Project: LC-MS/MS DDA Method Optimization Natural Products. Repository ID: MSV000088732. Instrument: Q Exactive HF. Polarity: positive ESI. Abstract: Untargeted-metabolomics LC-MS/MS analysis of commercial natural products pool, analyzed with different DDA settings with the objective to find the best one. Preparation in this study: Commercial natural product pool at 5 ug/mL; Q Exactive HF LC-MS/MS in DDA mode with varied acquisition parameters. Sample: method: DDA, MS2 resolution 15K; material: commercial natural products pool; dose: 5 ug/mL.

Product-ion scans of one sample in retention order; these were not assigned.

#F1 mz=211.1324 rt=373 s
    (69.034 3)
    (69.070 3)
    (70.066 4)
    (71.050 14)
    (81.070 5)
    (86.097 6)
    (95.086 7)
    (99.045 5)
    (107.086 4)
    (109.102 3)
    (111.044 18)
    (113.060 5)
    (121.102 3)
    (123.081 100)
    (125.096 14)
    (127.076 3)
    (133.954 4)
    (135.117 4)
    (141.091 4)
    (151.112 13)
    (153.091 78)
    (156.969 3)
    (165.127 8)
    (187.964 3)
    (193.123 7)
    (193.159 4)
    (205.975 7)
    (211.131 74)

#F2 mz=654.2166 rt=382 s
    (107.980 5)
    (191.073 4)
    (205.074 5)
    (207.068 9)
    (211.142 6)
    (218.174 21)
    (220.099 7)
    (221.108 6)
    (222.114 18)
    (248.094 30)
    (259.987 6)
    (285.990 5)
    (287.002 5)
    (291.171 8)
    (299.018 6)
    (300.016 6)
    (301.013 100)
    (302.024 39)
    (303.032 9)
    (303.331 8)
    (320.839 5)
    (329.010 92)
    (344.023 21)
    (346.036 74)
    (383.039 12)
    (426.064 11)

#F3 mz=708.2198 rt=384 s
    (68.927 3)
    (70.899 3)
    (123.868 3)
    (207.067 4)
    (216.095 3)
    (219.091 4)
    (220.251 9)
    (247.085 3)
    (248.095 4)
    (303.168 8)
    (318.120 4)
    (325.014 12)
    (329.011 69)
    (331.162 14)
    (368.017 15)
    (370.035 4)
    (400.045 100)
    (595.838 4)
    (611.671 3)
    (676.193 7)

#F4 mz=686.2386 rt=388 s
    (53.074 4)
    (78.088 3)
    (89.901 4)
    (167.034 4)
    (209.974 6)
    (215.033 4)
    (220.100 7)
    (221.107 5)
    (222.114 6)
    (224.274 4)
    (248.095 27)
    (259.991 7)
    (285.992 5)
    (287.000 4)
    (291.168 6)
    (300.017 5)
    (301.016 86)
    (302.025 31)
    (303.031 12)
    (313.986 6)
    (329.011 100)
    (344.021 18)
    (346.037 62)
    (378.065 9)
    (398.067 5)
    (426.062 38)
    (631.675 4)

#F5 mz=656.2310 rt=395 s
    (83.050 15)
    (181.134 25)
    (191.074 7)
    (207.068 19)
    (209.130 10)
    (222.115 11)
    (260.995 6)
    (270.985 10)
    (287.983 12)
    (291.171 51)
    (301.015 32)
    (303.031 100)
    (303.313 10)
    (348.051 7)
    (348.182 30)
    (357.043 21)
    (385.037 66)
    (428.081 11)

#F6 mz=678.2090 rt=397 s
    (138.053 7)
    (154.084 2)
    (251.137 6)
    (303.168 2)
    (326.993 10)
    (331.162 4)
    (348.187 6)
    (360.155 6)
    (368.036 3)
    (369.041 3)
    (369.981 3)
    (370.035 100)
    (370.090 2)
    (374.168 6)
    (375.174 3)
    (376.183 10)
    (397.037 4)
    (492.107 3)
    (538.114 7)
    (635.167 26)
    (678.208 17)

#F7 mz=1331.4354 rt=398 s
    (116.853 2)
    (138.052 6)
    (251.136 4)
    (277.116 3)
    (279.132 2)
    (303.331 10)
    (321.685 2)
    (324.996 4)
    (326.993 7)
    (331.163 4)
    (348.188 10)
    (360.154 8)
    (368.037 100)
    (369.039 7)
    (370.035 82)
    (374.170 7)
    (375.176 5)
    (376.183 15)
    (413.242 2)
    (440.076 2)
    (536.115 7)
    (538.118 4)
    (633.167 22)
    (634.171 3)
    (635.164 16)
    (676.210 30)
    (677.212 5)
    (678.211 33)

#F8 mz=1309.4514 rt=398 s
    (153.138 11)
    (181.133 37)
    (191.073 8)
    (207.068 22)
    (209.129 30)
    (217.964 13)
    (221.107 8)
    (222.115 11)
    (268.983 6)
    (270.981 9)
    (291.170 95)
    (299.017 20)
    (301.035 100)
    (302.038 6)
    (303.031 86)
    (339.045 5)
    (341.045 7)
    (346.055 16)
    (348.053 13)
    (355.044 28)
    (357.042 25)
    (383.039 87)
    (384.043 7)
    (385.037 78)
    (426.080 29)
    (428.080 22)
    (636.216 36)
    (638.216 37)

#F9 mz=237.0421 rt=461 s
    (55.935 6)
    (56.965 4)
    (69.070 2)
    (70.981 4)
    (74.931 9)
    (83.086 3)
    (95.086 3)
    (139.075 3)
    (153.998 4)
    (183.912 5)
    (184.016 3)
    (185.024 2)
    (196.019 4)
    (199.023 5)
    (201.923 4)
    (203.938 3)
    (205.021 11)
    (207.019 3)
    (213.044 2)
    (213.923 9)
    (213.984 10)
    (214.027 37)
    (215.011 5)
    (217.923 3)
    (217.945 7)
    (223.032 100)
    (231.009 3)
    (232.039 2)

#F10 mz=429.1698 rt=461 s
    (57.071 13)
    (58.074 6)
    (74.097 100)
    (75.100 23)
    (165.055 7)
    (217.012 7)
    (224.264 8)

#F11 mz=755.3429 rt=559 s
    (62.072 5)
    (112.986 4)
    (224.270 9)
    (294.143 11)
    (405.210 17)
    (474.228 12)
    (488.179 12)
    (555.220 9)
    (598.260 17)
    (644.267 18)
    (755.338 100)

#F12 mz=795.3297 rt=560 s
    (114.055 2)
    (160.034 4)
    (205.095 3)
    (248.136 3)
    (292.126 2)
    (294.142 8)
    (317.157 4)
    (363.162 4)
    (377.147 3)
    (391.195 16)
    (413.175 6)
    (460.217 6)
    (474.200 10)
    (482.197 3)
    (513.246 4)
    (541.244 5)
    (559.253 2)
    (584.284 18)
    (630.286 15)
    (727.342 100)
    (749.325 5)

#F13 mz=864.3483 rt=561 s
    (160.034 4)
    (161.098 2)
    (217.076 11)
    (217.102 4)
    (243.920 2)
    (294.143 7)
    (303.319 4)
    (363.164 4)
    (391.196 13)
    (413.175 6)
    (460.217 5)
    (474.198 9)
    (541.244 5)
    (584.282 15)
    (630.288 13)
    (632.343 3)
    (727.342 100)
    (728.337 8)
    (749.318 6)
    (839.462 3)

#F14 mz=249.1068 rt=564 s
    (67.055 7)
    (161.095 5)
    (178.077 8)
    (179.087 8)
    (180.044 23)
    (191.085 9)
    (192.093 15)
    (193.101 21)
    (193.119 5)
    (197.070 8)
    (205.102 7)
    (206.109 54)
    (207.081 5)
    (207.117 19)
    (216.093 16)
    (219.081 25)
    (220.088 8)
    (221.095 15)
    (221.132 58)
    (225.066 9)
    (231.116 19)
    (231.139 7)
    (233.094 9)
    (234.072 7)
    (234.103 100)

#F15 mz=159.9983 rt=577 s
    (54.953 2)
    (55.935 2)
    (132.045 14)
    (132.064 5)
    (132.089 2)
    (155.030 2)
    (159.998 100)

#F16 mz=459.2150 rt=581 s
    (51.023 6)
    (74.097 17)
    (219.989 18)
    (240.724 5)
    (459.216 100)

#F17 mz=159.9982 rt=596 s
    (108.125 2)
    (118.960 3)
    (132.045 12)
    (132.064 4)
    (159.998 100)

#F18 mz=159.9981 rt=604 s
    (97.854 2)
    (107.129 2)
    (132.044 13)
    (132.063 3)
    (159.998 100)

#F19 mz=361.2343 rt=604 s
    (62.983 3)
    (88.903 2)
    (275.069 2)
    (290.094 4)
    (301.087 3)
    (303.065 17)
    (303.329 3)
    (315.102 3)
    (318.089 38)
    (329.080 8)
    (331.059 12)
    (333.112 100)
    (343.097 3)
    (346.083 17)
    (361.235 76)

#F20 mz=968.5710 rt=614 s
    (68.909 4)
    (123.036 4)
    (152.068 13)
    (180.063 27)
    (195.063 38)
    (221.150 5)
    (285.183 9)
    (303.317 7)
    (303.348 7)
    (345.203 43)
    (457.255 17)
    (459.271 11)
    (474.281 12)
    (489.282 61)
    (502.278 48)
    (535.286 7)
    (607.397 6)
    (811.496 26)
    (813.509 5)
    (857.469 4)
    (936.540 14)
    (940.566 13)
    (968.570 100)

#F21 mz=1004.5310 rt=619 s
    (104.057 4)
    (174.050 13)
    (202.045 5)
    (209.042 10)
    (213.037 10)
    (214.045 14)
    (245.113 4)
    (320.110 5)
    (345.204 9)
    (381.240 7)
    (397.234 24)
    (399.250 3)
    (409.235 24)
    (419.217 6)
    (427.245 8)
    (429.260 23)
    (441.261 6)
    (451.243 5)
    (453.224 10)
    (574.306 4)
    (582.297 3)
    (596.319 5)
    (607.396 7)
    (614.327 4)
    (618.302 4)
    (636.312 20)
    (904.523 3)
    (936.544 100)

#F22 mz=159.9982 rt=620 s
    (118.960 2)
    (132.044 12)
    (132.064 3)
    (159.998 100)

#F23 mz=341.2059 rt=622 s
    (74.097 7)
    (167.843 5)
    (216.869 28)
    (216.896 10)
    (303.334 9)
    (341.206 100)

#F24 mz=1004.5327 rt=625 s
    (174.050 20)
    (185.055 4)
    (202.045 9)
    (209.042 13)
    (213.038 19)
    (214.046 21)
    (217.170 9)
    (217.196 16)
    (320.109 7)
    (345.205 11)
    (381.240 10)
    (397.234 38)
    (409.235 23)
    (419.216 8)
    (427.247 10)
    (429.260 34)
    (441.261 6)
    (451.242 10)
    (453.223 9)
    (459.270 4)
    (574.307 5)
    (596.317 8)
    (607.397 7)
    (614.316 5)
    (618.310 5)
    (636.310 25)
    (936.337 6)
    (936.543 100)

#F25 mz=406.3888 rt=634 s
    (53.850 4)
    (57.071 12)
    (68.340 4)
    (74.097 100)
    (303.318 19)

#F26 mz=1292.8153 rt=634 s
    (136.088 4)
    (159.998 2)
    (575.381 2)
    (646.425 3)
    (705.465 2)
    (832.549 3)
    (886.593 2)
    (1084.750 12)
    (1112.739 22)
    (1134.449 3)
    (1134.722 38)
    (1196.822 4)
    (1206.824 9)
    (1224.831 100)

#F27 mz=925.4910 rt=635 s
    (73.048 6)
    (91.058 12)
    (123.117 8)
    (130.013 5)
    (145.086 5)
    (183.063 5)
    (270.123 6)
    (285.010 5)
    (299.062 5)
    (311.147 8)
    (359.030 6)
    (449.250 14)
    (643.419 4)
    (781.411 12)
    (893.473 9)
    (925.488 100)

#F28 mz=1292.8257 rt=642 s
    (136.088 4)
    (303.311 2)
    (303.351 2)
    (377.255 3)
    (448.291 2)
    (490.333 2)
    (575.388 3)
    (646.424 4)
    (787.538 4)
    (832.557 5)
    (886.598 3)
    (1084.748 11)
    (1112.740 23)
    (1134.724 41)
    (1178.827 2)
    (1196.835 7)
    (1206.819 7)
    (1224.830 100)

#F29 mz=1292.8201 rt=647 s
    (136.088 5)
    (221.781 3)
    (221.801 2)
    (377.256 2)
    (415.263 2)
    (490.337 2)
    (575.389 6)
    (646.426 5)
    (705.466 2)
    (787.543 4)
    (858.569 3)
    (1084.745 13)
    (1112.745 25)
    (1134.721 40)
    (1196.836 5)
    (1206.809 6)
    (1224.831 100)

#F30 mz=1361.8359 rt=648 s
    (126.076 3)
    (136.087 4)
    (218.804 3)
    (377.251 2)
    (490.333 2)
    (561.371 2)
    (575.385 3)
    (646.424 4)
    (787.535 3)
    (858.562 2)
    (886.603 3)
    (939.589 3)
    (1084.747 11)
    (1085.743 2)
    (1112.744 25)
    (1113.734 4)
    (1134.723 68)
    (1196.835 4)
    (1206.820 6)
    (1224.831 100)
    (1225.836 20)
